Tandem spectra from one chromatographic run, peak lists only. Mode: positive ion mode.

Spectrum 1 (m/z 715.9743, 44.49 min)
{356.708 372 / 383.676 80 / 384.758 752 / 398.724 136 / 399.716 297 / 400.859 206 / 425.794 117 / 426.793 868 / 441.850 399 / 467.880 115 / 468.895 647 / 472.792 82 / 479.776 93 / 483.849 325 / 495.738 88 / 510.954 999 / 514.904 427 / 515.746 90 / 521.808 115 / 536.961 104 / 537.865 102 / 542.917 382 / 564.012 138 / 564.839 209 / 578.958 568 / 591.932 161 / 606.003 506 / 606.440 75}

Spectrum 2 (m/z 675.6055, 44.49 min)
{81.005 25 / 95.078 27 / 109.125 52 / 123.038 33 / 133.049 25 / 135.095 71 / 147.036 106 / 149.134 61 / 161.082 102 / 175.135 58 / 179.117 28 / 184.070 75 / 189.154 32 / 203.121 27 / 215.132 28 / 217.156 37 / 233.206 41 / 243.166 43 / 257.282 26 / 287.301 39 / 369.396 999 / 369.999 28 / 383.902 46 / 425.876 38 / 467.941 69 / 482.891 36 / 509.862 71 / 551.997 95}

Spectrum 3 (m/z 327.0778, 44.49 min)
{57.021 46 / 69.040 30 / 70.986 35 / 73.047 72 / 85.043 41 / 90.039 30 / 91.115 52 / 95.009 29 / 99.057 212 / 111.131 36 / 123.057 44 / 128.108 38 / 136.992 32 / 153.131 40 / 154.016 30 / 159.830 28 / 221.022 903 / 225.047 414 / 226.210 34 / 226.994 71 / 232.933 55 / 233.967 26 / 238.280 38 / 239.060 999 / 243.955 52 / 245.977 26 / 255.104 28 / 310.084 45}

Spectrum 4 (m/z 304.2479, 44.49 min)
{54.912 63 / 56.924 57 / 57.970 40 / 69.034 380 / 71.019 34 / 83.064 56 / 85.051 21 / 99.077 99 / 111.053 999 / 112.985 161 / 123.133 23 / 135.087 22 / 143.065 34 / 147.109 40 / 198.998 33 / 214.832 24 / 215.221 25 / 225.189 22 / 244.135 33 / 286.139 72}

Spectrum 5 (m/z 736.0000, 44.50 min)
{73.976 572 / 102.132 525 / 184.037 257 / 326.274 179 / 384.010 327 / 384.748 151 / 398.943 162 / 425.868 457 / 428.654 193 / 449.254 200 / 468.901 311 / 482.998 178 / 509.497 165 / 509.969 328 / 524.779 261 / 528.758 177 / 551.600 221 / 552.021 280 / 552.962 236 / 583.929 397 / 615.921 204 / 616.352 178 / 618.799 164 / 619.184 150 / 622.059 185 / 657.924 999 / 658.265 410 / 717.848 161}

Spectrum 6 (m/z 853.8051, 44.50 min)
{81.013 71 / 83.060 87 / 85.073 64 / 95.061 126 / 97.133 104 / 109.119 42 / 122.984 57 / 137.146 39 / 184.077 160 / 239.161 89 / 283.329 43 / 549.514 44 / 551.473 222 / 551.817 40 / 552.458 342 / 552.831 144 / 553.353 100 / 565.461 82 / 566.609 200 / 567.114 50 / 578.600 78 / 579.616 561 / 580.583 999 / 581.163 41 / 593.434 65 / 594.487 61 / 597.722 53 / 798.087 37}

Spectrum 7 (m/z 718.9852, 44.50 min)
{184.101 283 / 358.889 374 / 359.817 229 / 383.893 213 / 399.845 188 / 401.791 186 / 426.025 189 / 426.674 353 / 429.889 391 / 468.888 232 / 485.864 179 / 496.671 177 / 499.887 248 / 510.902 283 / 512.862 229 / 513.846 999 / 517.940 222 / 524.936 189 / 553.065 213 / 553.881 262 / 566.853 216 / 568.044 214 / 580.915 212 / 581.984 585 / 608.846 251 / 616.941 181 / 620.001 367 / 658.845 694}

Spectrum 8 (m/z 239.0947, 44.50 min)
{56.972 366 / 68.988 202 / 70.949 121 / 72.921 246 / 74.021 154 / 88.973 121 / 91.023 235 / 92.030 161 / 93.082 127 / 95.006 138 / 96.949 212 / 99.038 108 / 103.004 156 / 105.081 209 / 109.144 146 / 122.078 107 / 123.048 170 / 132.987 129 / 139.938 157 / 142.054 298 / 149.932 176 / 155.962 209 / 158.012 127 / 180.211 159 / 184.177 125 / 195.170 187 / 212.172 205 / 222.071 999}

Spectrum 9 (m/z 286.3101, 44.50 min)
{56.977 999 / 71.065 392 / 83.013 224 / 83.950 96 / 84.947 259 / 85.987 255 / 95.005 221 / 97.088 234 / 99.102 157 / 109.056 168 / 111.140 168 / 121.009 119 / 125.130 211 / 135.003 199 / 137.115 125 / 151.028 121 / 152.898 234 / 153.202 120 / 161.099 129 / 177.153 97 / 194.163 103 / 205.011 155 / 213.066 168 / 226.013 158 / 244.116 305 / 269.209 179 / 269.880 164 / 270.205 168}

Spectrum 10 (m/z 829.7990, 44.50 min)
{95.071 45 / 97.067 34 / 109.104 24 / 123.103 21 / 184.082 100 / 225.130 55 / 272.293 57 / 523.500 408 / 570.624 999 / 646.579 28 / 770.525 34}

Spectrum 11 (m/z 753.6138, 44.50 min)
{86.016 40 / 184.051 999 / 184.996 300 / 185.980 111 / 570.539 57}

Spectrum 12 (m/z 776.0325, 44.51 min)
{386.830 366 / 387.714 547 / 402.477 205 / 428.798 372 / 429.172 199 / 429.810 637 / 444.476 238 / 444.929 302 / 468.745 332 / 471.079 372 / 471.729 274 / 472.036 255 / 485.862 237 / 486.896 297 / 498.689 304 / 511.982 209 / 512.826 295 / 513.940 999 / 517.992 205 / 545.916 495 / 555.091 231 / 555.959 289 / 566.922 262 / 581.906 627 / 609.057 214 / 718.837 473 / 760.696 260 / 761.177 230}

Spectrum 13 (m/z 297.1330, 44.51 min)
{54.960 252 / 56.957 336 / 69.034 199 / 71.042 134 / 72.987 314 / 75.106 73 / 81.079 214 / 83.072 136 / 85.102 97 / 91.093 245 / 93.096 148 / 95.069 121 / 97.124 179 / 106.998 47 / 109.112 74 / 110.995 89 / 121.032 93 / 133.033 60 / 135.098 83 / 199.158 77 / 209.111 56 / 225.151 395 / 226.007 198 / 227.067 999 / 229.043 197 / 279.071 102 / 281.062 151 / 283.072 220}

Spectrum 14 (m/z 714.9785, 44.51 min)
{355.789 394 / 382.802 186 / 383.829 868 / 397.935 148 / 398.750 309 / 399.708 247 / 424.759 241 / 425.765 773 / 440.769 219 / 441.707 96 / 466.805 194 / 467.857 857 / 482.936 175 / 494.978 105 / 509.935 999 / 513.873 357 / 520.916 146 / 536.261 101 / 536.882 114 / 541.912 352 / 562.876 111 / 563.729 138 / 564.068 138 / 577.951 684 / 591.020 289 / 604.908 365 / 605.337 190 / 714.979 196}

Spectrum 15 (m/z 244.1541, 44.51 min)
{54.955 999 / 56.965 116 / 57.998 38 / 66.997 32 / 73.038 234 / 81.057 43 / 85.000 61 / 94.990 44 / 97.085 42 / 102.108 40 / 109.150 62 / 112.153 37 / 113.026 42 / 114.070 41 / 117.022 51 / 121.131 71 / 134.075 38 / 140.939 41 / 153.035 47 / 155.089 30 / 160.013 148 / 163.004 48 / 169.915 37 / 187.843 44 / 188.184 32 / 197.935 50 / 215.918 115 / 225.977 70}

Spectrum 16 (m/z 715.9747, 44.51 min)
{356.885 172 / 357.837 190 / 384.712 490 / 385.756 520 / 399.672 209 / 400.680 272 / 401.670 115 / 426.830 437 / 427.829 899 / 441.678 229 / 468.924 237 / 469.975 646 / 484.847 344 / 496.952 102 / 509.010 119 / 510.856 203 / 511.920 999 / 514.915 105 / 515.796 425 / 523.704 157 / 524.739 110 / 537.929 119 / 543.852 348 / 564.911 205 / 565.877 276 / 579.897 779 / 592.827 285 / 607.030 785}

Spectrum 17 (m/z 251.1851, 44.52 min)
{56.902 420 / 58.963 999 / 59.951 413 / 69.037 119 / 91.979 77 / 96.061 156 / 98.978 83 / 109.067 88 / 140.127 203 / 149.088 117 / 150.037 193 / 152.056 124 / 154.018 84 / 162.870 79 / 164.077 99 / 166.045 99 / 168.141 162 / 174.854 83 / 191.175 160 / 192.022 83 / 195.973 336 / 206.125 100 / 207.834 69 / 210.013 315 / 215.848 127 / 223.949 282 / 234.159 629 / 235.052 363}

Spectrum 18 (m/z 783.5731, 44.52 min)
{86.077 51 / 124.999 24 / 146.990 25 / 184.028 999 / 185.028 132 / 600.506 37}

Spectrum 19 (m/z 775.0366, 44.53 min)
{314.310 330 / 315.377 631 / 382.715 87 / 383.723 429 / 397.703 93 / 398.892 121 / 399.696 121 / 424.804 116 / 425.799 518 / 440.795 249 / 466.755 140 / 467.898 613 / 478.758 89 / 482.781 265 / 508.945 140 / 509.926 999 / 513.758 590 / 514.717 101 / 525.927 150 / 541.880 601 / 551.973 172 / 563.015 92 / 563.892 135 / 577.943 441 / 590.960 302 / 591.993 93 / 605.012 490 / 714.956 484}

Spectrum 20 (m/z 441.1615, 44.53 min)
{83.020 24 / 95.123 42 / 99.108 999 / 102.054 34 / 121.118 21 / 159.082 24 / 181.120 24 / 352.124 359 / 356.411 23 / 356.855 107 / 370.938 33 / 381.309 39 / 385.215 22 / 398.779 34}

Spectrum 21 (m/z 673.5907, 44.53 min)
{147.010 108 / 183.964 113 / 203.132 117 / 305.252 511 / 306.258 342 / 313.285 102 / 354.804 322 / 369.381 965 / 370.454 290 / 382.074 183 / 382.651 484 / 383.044 198 / 397.842 311 / 398.371 214 / 398.934 151 / 424.809 815 / 425.281 135 / 426.776 112 / 439.310 218 / 440.454 157 / 466.991 668 / 481.842 206 / 508.908 604 / 511.042 122 / 523.977 638 / 550.960 999 / 551.411 114 / 583.013 232}

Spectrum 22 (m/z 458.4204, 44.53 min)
{59.933 61 / 70.962 107 / 73.986 227 / 84.979 75 / 88.109 516 / 100.943 68 / 102.128 144 / 107.057 84 / 109.090 265 / 127.138 999 / 133.017 99 / 152.993 284 / 177.188 118 / 181.066 659 / 185.200 86 / 199.158 327 / 203.123 595 / 217.162 73 / 265.074 62 / 308.295 921 / 323.118 78 / 337.091 84 / 358.788 100 / 372.726 89 / 378.849 100 / 385.042 96 / 387.160 109 / 445.727 126}

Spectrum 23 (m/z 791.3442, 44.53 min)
{95.098 38 / 104.002 31 / 121.033 48 / 142.030 398 / 184.071 999 / 186.078 42 / 314.317 350 / 315.349 619 / 437.843 52 / 481.957 42 / 493.320 54 / 495.433 31 / 519.358 73 / 521.279 35 / 522.151 53 / 561.376 31 / 607.619 34 / 609.276 38 / 613.278 29 / 619.204 64 / 651.679 45 / 655.180 29 / 690.266 36 / 696.324 38 / 733.141 59 / 739.945 33 / 775.305 158 / 775.718 74}

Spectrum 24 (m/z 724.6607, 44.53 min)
{73.960 999 / 83.022 106 / 83.940 53 / 102.103 146 / 122.982 83 / 147.004 119 / 183.119 94 / 184.204 48 / 203.208 44 / 215.939 72 / 344.843 45 / 361.324 306 / 375.788 46 / 395.354 65 / 433.055 120 / 434.798 51 / 467.368 55 / 467.683 59 / 482.837 73 / 517.341 109 / 523.743 90 / 528.895 44 / 541.644 104 / 600.534 48 / 605.833 47 / 641.441 50 / 666.387 54 / 682.578 45}

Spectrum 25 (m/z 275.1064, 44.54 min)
{56.989 192 / 68.964 75 / 71.060 130 / 81.108 98 / 85.071 68 / 89.049 89 / 95.073 139 / 97.078 74 / 104.982 999 / 109.090 149 / 123.107 255 / 133.078 81 / 135.135 99 / 136.908 93 / 145.089 68 / 147.103 95 / 149.057 114 / 163.023 92 / 165.094 90 / 172.900 70 / 175.118 75 / 177.209 84 / 187.151 108 / 191.148 86 / 197.079 563 / 215.055 82 / 217.059 65 / 257.220 237}

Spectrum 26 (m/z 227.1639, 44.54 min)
{55.007 999 / 56.959 27 / 70.974 20 / 73.018 180 / 83.032 450 / 95.104 23 / 100.138 51 / 107.033 26 / 121.050 27 / 209.137 23}

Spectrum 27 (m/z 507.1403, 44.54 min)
{102.071 144 / 104.049 102 / 109.031 61 / 110.042 57 / 123.014 612 / 124.008 244 / 141.994 53 / 197.022 53 / 238.004 87 / 328.268 58 / 353.299 237 / 353.774 467 / 354.326 70 / 371.791 54 / 380.715 106 / 381.655 999 / 395.920 154 / 412.072 214 / 412.851 55 / 420.438 79 / 423.717 576 / 424.117 130 / 448.308 114 / 465.959 211 / 472.296 121 / 479.708 100 / 481.697 91 / 490.339 104}

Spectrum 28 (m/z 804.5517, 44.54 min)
{86.086 224 / 125.039 36 / 147.022 222 / 184.069 298 / 216.229 29 / 313.205 54 / 355.238 21 / 469.443 20 / 493.871 22 / 495.284 53 / 551.244 215 / 599.538 185 / 607.439 100 / 621.506 999 / 621.995 125 / 622.923 20 / 663.531 35 / 745.515 485}

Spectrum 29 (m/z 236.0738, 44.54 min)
{54.948 30 / 55.973 153 / 57.051 412 / 58.003 161 / 58.985 85 / 76.999 85 / 95.099 421 / 101.123 28 / 102.074 127 / 104.070 217 / 105.037 133 / 107.041 46 / 115.126 28 / 122.991 39 / 124.110 32 / 133.011 60 / 135.134 97 / 141.025 542 / 148.003 30 / 159.100 46 / 171.007 48 / 176.191 46 / 177.218 34 / 178.971 68 / 180.069 305 / 194.200 29 / 217.960 57 / 219.060 999}

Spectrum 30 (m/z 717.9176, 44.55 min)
{184.048 227 / 358.650 243 / 384.651 197 / 386.666 622 / 400.822 338 / 401.777 361 / 402.703 221 / 427.906 169 / 428.483 197 / 428.841 460 / 470.807 456 / 471.173 201 / 484.774 244 / 485.922 532 / 495.843 275 / 498.799 231 / 510.870 268 / 512.823 999 / 513.258 192 / 516.937 440 / 523.884 620 / 525.864 180 / 538.836 267 / 544.946 285 / 565.791 248 / 580.909 521 / 608.003 695 / 717.921 432}

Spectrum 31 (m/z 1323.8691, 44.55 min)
{167.189 68 / 225.025 228 / 226.159 76 / 226.849 69 / 285.049 386 / 286.008 77 / 299.013 999 / 300.097 113 / 300.770 106 / 302.067 131 / 303.166 78 / 340.908 238 / 342.867 159 / 343.205 72 / 355.077 818 / 356.024 163 / 358.873 944 / 359.961 292 / 361.127 137 / 372.239 71 / 401.135 121 / 445.068 118 / 508.806 86 / 537.614 85 / 623.557 158 / 672.410 125 / 747.479 73 / 825.784 75}

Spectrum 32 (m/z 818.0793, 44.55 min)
{73.022 165 / 123.111 123 / 184.005 999 / 222.940 115 / 299.251 131 / 351.064 133 / 355.151 136 / 359.000 122 / 384.788 335 / 396.746 149 / 426.887 169 / 466.658 367 / 469.000 361 / 470.230 179 / 477.944 114 / 484.816 216 / 496.186 215 / 510.771 223 / 521.804 171 / 526.216 167 / 527.265 169 / 536.007 119 / 553.097 565 / 580.033 112 / 584.952 125 / 588.480 118 / 633.795 161 / 734.438 124}

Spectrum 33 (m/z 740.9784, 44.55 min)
{156.804 131 / 184.030 731 / 184.865 343 / 238.834 129 / 383.682 221 / 397.411 137 / 409.769 350 / 412.885 133 / 423.885 230 / 424.768 182 / 439.856 133 / 451.870 533 / 466.797 376 / 467.526 392 / 493.868 284 / 494.342 162 / 495.474 167 / 507.929 132 / 508.409 256 / 508.967 204 / 509.365 183 / 515.777 171 / 523.198 265 / 535.957 999 / 551.610 146 / 576.078 282 / 617.836 476 / 722.626 140}

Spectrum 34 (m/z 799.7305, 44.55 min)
{142.155 154 / 184.037 999 / 185.049 25 / 534.752 24}

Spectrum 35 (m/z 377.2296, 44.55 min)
{56.980 69 / 58.997 36 / 72.949 50 / 88.112 28 / 100.134 46 / 102.061 999 / 106.950 33 / 129.011 85 / 171.090 33 / 179.079 108 / 185.143 26 / 217.255 29 / 219.998 34 / 223.184 47 / 233.899 38 / 237.069 38 / 255.008 50 / 276.244 28 / 287.309 32 / 300.206 33 / 301.007 45 / 335.134 68 / 335.740 76 / 336.262 315 / 350.143 32 / 360.085 57 / 360.659 47 / 361.803 28}

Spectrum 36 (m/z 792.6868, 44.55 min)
{71.065 23 / 80.998 21 / 86.096 39 / 88.063 26 / 96.993 31 / 109.119 22 / 142.033 254 / 184.043 999 / 264.180 23 / 299.153 23 / 314.311 111 / 314.912 20 / 315.244 143 / 327.979 20 / 400.928 26 / 493.486 44 / 505.525 28 / 521.299 59 / 547.664 25 / 577.452 38 / 587.528 22 / 603.528 24 / 651.328 39 / 651.641 60 / 733.485 57 / 774.556 78 / 774.954 69 / 775.348 50}

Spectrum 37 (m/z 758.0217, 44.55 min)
{72.976 30 / 86.120 40 / 149.009 81 / 167.021 50 / 184.094 999 / 220.968 25 / 224.926 55 / 238.981 68 / 280.871 37 / 298.966 336 / 341.088 36 / 344.927 35 / 355.113 95 / 356.761 65 / 359.011 170 / 384.820 84 / 400.812 30 / 414.795 24 / 415.129 90 / 426.769 32 / 429.081 87 / 468.808 56 / 502.904 47 / 510.833 80 / 525.897 47 / 526.242 23 / 537.770 28 / 553.005 67}

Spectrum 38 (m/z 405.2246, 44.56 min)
{56.965 534 / 70.997 381 / 80.927 146 / 98.965 295 / 148.965 999 / 167.147 294 / 168.109 170 / 170.028 255 / 201.974 184 / 222.081 183 / 222.897 366 / 223.816 201 / 224.135 202 / 225.031 264 / 226.043 511 / 226.933 478 / 227.249 167 / 228.219 274 / 236.123 189 / 239.989 230 / 240.811 253 / 296.232 234 / 298.103 968 / 298.931 203 / 299.951 151 / 306.927 154 / 359.385 439 / 363.074 799}

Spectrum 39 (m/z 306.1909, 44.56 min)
{54.919 79 / 56.962 62 / 68.947 85 / 71.078 97 / 73.005 296 / 81.045 53 / 85.029 111 / 88.092 981 / 89.978 49 / 99.035 999 / 105.098 58 / 113.005 223 / 140.049 55 / 164.046 110 / 165.089 64 / 169.136 41 / 172.991 59 / 184.127 41 / 190.114 76 / 199.963 45 / 211.089 41 / 212.884 44 / 228.168 73 / 245.923 45 / 264.121 94 / 278.252 50 / 288.097 76 / 289.170 76}

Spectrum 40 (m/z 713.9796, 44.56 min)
{74.065 434 / 228.219 130 / 353.669 329 / 354.010 187 / 354.930 126 / 369.836 157 / 382.156 232 / 395.915 185 / 397.072 121 / 423.793 394 / 439.050 112 / 453.250 134 / 465.932 783 / 480.935 302 / 491.894 137 / 507.926 999 / 508.798 178 / 511.781 589 / 518.829 151 / 540.018 414 / 561.065 216 / 575.752 131 / 576.186 239 / 588.803 203 / 608.015 140 / 628.137 190 / 633.002 118 / 681.699 124}

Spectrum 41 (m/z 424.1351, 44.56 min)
{57.057 41 / 59.061 55 / 71.086 51 / 81.035 49 / 89.071 109 / 99.009 999 / 101.969 89 / 132.949 50 / 141.988 38 / 174.187 70 / 195.023 60 / 239.224 111 / 273.041 40 / 304.364 57 / 316.961 69 / 352.177 160 / 353.849 942 / 354.395 39 / 354.781 93 / 355.845 38 / 356.208 41 / 356.831 55 / 357.772 38 / 364.864 43 / 381.706 207 / 382.067 70 / 396.068 40 / 407.414 88}

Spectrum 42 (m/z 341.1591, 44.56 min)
{54.988 103 / 56.963 120 / 69.024 28 / 71.015 100 / 73.028 999 / 74.949 51 / 81.047 78 / 83.035 29 / 91.027 919 / 93.073 34 / 95.070 68 / 97.120 36 / 99.058 711 / 109.069 86 / 125.153 26 / 137.135 28 / 149.169 28 / 161.194 34 / 163.113 54 / 179.163 23 / 249.235 25 / 250.191 35 / 269.090 38 / 280.996 24 / 285.025 24 / 299.046 31 / 323.282 21 / 324.978 310}

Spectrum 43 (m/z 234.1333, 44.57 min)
{44.941 208 / 55.042 122 / 57.048 73 / 70.947 63 / 82.967 165 / 85.021 56 / 92.966 25 / 98.931 62 / 100.128 26 / 101.134 113 / 104.977 38 / 111.043 433 / 121.982 55 / 129.053 76 / 147.086 54 / 155.100 812 / 160.032 24 / 161.937 26 / 173.071 952 / 178.021 49 / 187.917 24 / 192.057 31 / 198.912 22 / 199.222 54 / 204.228 33 / 206.161 92 / 216.121 22 / 217.095 999}

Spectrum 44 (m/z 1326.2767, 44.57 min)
{109.062 96 / 203.093 138 / 261.330 86 / 269.260 78 / 281.017 149 / 281.949 214 / 283.840 77 / 285.125 105 / 285.946 272 / 287.350 67 / 289.035 83 / 290.754 77 / 300.179 137 / 301.132 246 / 344.707 95 / 346.239 128 / 354.856 241 / 358.000 86 / 358.834 214 / 361.220 136 / 362.715 71 / 369.240 999 / 577.797 131 / 598.985 163 / 775.247 283 / 781.124 88 / 787.898 62 / 946.019 133}

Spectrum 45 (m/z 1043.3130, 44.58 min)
{384.686 407 / 398.788 211 / 399.460 100 / 400.025 61 / 401.014 69 / 425.706 71 / 426.986 284 / 440.870 97 / 441.695 111 / 466.799 58 / 467.741 57 / 468.758 238 / 469.098 141 / 482.949 87 / 483.789 91 / 484.097 57 / 510.916 519 / 518.793 55 / 525.870 523 / 551.921 144 / 552.934 999 / 557.976 97 / 562.877 63 / 584.873 162 / 698.768 65 / 699.272 67 / 839.602 77 / 862.053 65}

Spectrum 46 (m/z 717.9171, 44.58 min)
{183.989 999 / 384.952 279 / 386.699 367 / 387.841 299 / 401.655 434 / 426.878 277 / 428.751 271 / 429.708 734 / 443.833 268 / 444.879 425 / 468.806 395 / 471.824 467 / 485.680 257 / 496.787 504 / 499.799 331 / 513.063 260 / 513.861 894 / 517.629 314 / 524.762 559 / 525.714 372 / 538.957 282 / 545.901 391 / 552.930 318 / 567.035 451 / 581.863 858 / 609.019 422 / 658.760 424 / 659.107 382}

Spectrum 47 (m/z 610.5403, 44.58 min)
{72.938 92 / 81.056 44 / 83.107 50 / 94.960 55 / 148.938 96 / 167.056 47 / 221.063 272 / 239.026 212 / 269.022 47 / 281.255 47 / 283.044 43 / 284.986 163 / 299.111 231 / 300.021 66 / 313.170 109 / 337.286 179 / 339.305 156 / 344.851 71 / 355.108 999 / 367.868 74 / 415.020 152 / 418.841 97 / 442.095 49 / 543.072 65 / 557.647 57 / 564.612 43 / 575.547 84 / 592.619 76}

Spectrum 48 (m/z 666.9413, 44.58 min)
{80.977 36 / 94.997 41 / 109.131 40 / 121.027 24 / 135.093 66 / 147.046 106 / 149.103 55 / 161.090 104 / 163.204 21 / 165.082 24 / 175.120 58 / 179.207 22 / 189.046 34 / 203.237 28 / 217.247 25 / 229.225 22 / 233.246 24 / 243.202 67 / 247.235 23 / 257.134 25 / 259.168 28 / 287.332 50 / 369.342 999 / 369.884 24 / 500.774 52 / 515.861 43 / 542.976 49 / 624.864 38}

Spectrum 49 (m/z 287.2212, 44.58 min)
{54.964 321 / 56.946 301 / 68.987 474 / 70.991 162 / 73.048 129 / 81.060 212 / 83.107 109 / 84.986 107 / 92.898 147 / 95.068 401 / 98.998 999 / 105.109 175 / 109.080 270 / 117.105 102 / 119.052 130 / 121.037 152 / 123.158 257 / 125.037 176 / 133.040 147 / 135.154 207 / 147.096 359 / 149.023 200 / 161.067 212 / 162.993 148 / 175.152 477 / 189.229 150 / 217.131 121 / 269.282 179}

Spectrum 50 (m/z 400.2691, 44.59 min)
{57.004 398 / 70.979 207 / 83.049 100 / 84.085 93 / 85.071 178 / 88.023 999 / 95.090 139 / 101.045 269 / 102.138 144 / 108.994 136 / 111.121 252 / 119.102 88 / 121.030 140 / 123.137 156 / 129.034 152 / 147.037 201 / 151.134 117 / 165.098 135 / 198.913 161 / 199.892 83 / 210.956 95 / 221.020 149 / 231.115 128 / 239.089 219 / 249.130 841 / 267.177 882 / 277.240 672 / 295.074 302}

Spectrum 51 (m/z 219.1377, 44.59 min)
{45.928 38 / 54.975 113 / 56.007 112 / 59.029 62 / 83.074 118 / 84.019 117 / 88.116 56 / 90.065 37 / 100.038 999 / 100.951 117 / 102.003 70 / 105.121 38 / 109.055 34 / 111.022 288 / 112.079 346 / 123.087 54 / 129.070 62 / 129.991 52 / 132.929 37 / 133.966 55 / 147.052 97 / 148.084 40 / 155.067 172 / 156.094 413 / 160.077 35 / 172.987 95 / 174.136 272 / 203.114 70}

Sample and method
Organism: Homo sapiens
Acquired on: Orbitrap Eclipse
Method: MS/MS in quadrupole linear ion trap
Material: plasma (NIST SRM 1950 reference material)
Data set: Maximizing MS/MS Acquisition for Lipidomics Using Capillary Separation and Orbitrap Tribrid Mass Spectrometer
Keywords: lipidomics, nanoLC, tribrid instrument
Accession: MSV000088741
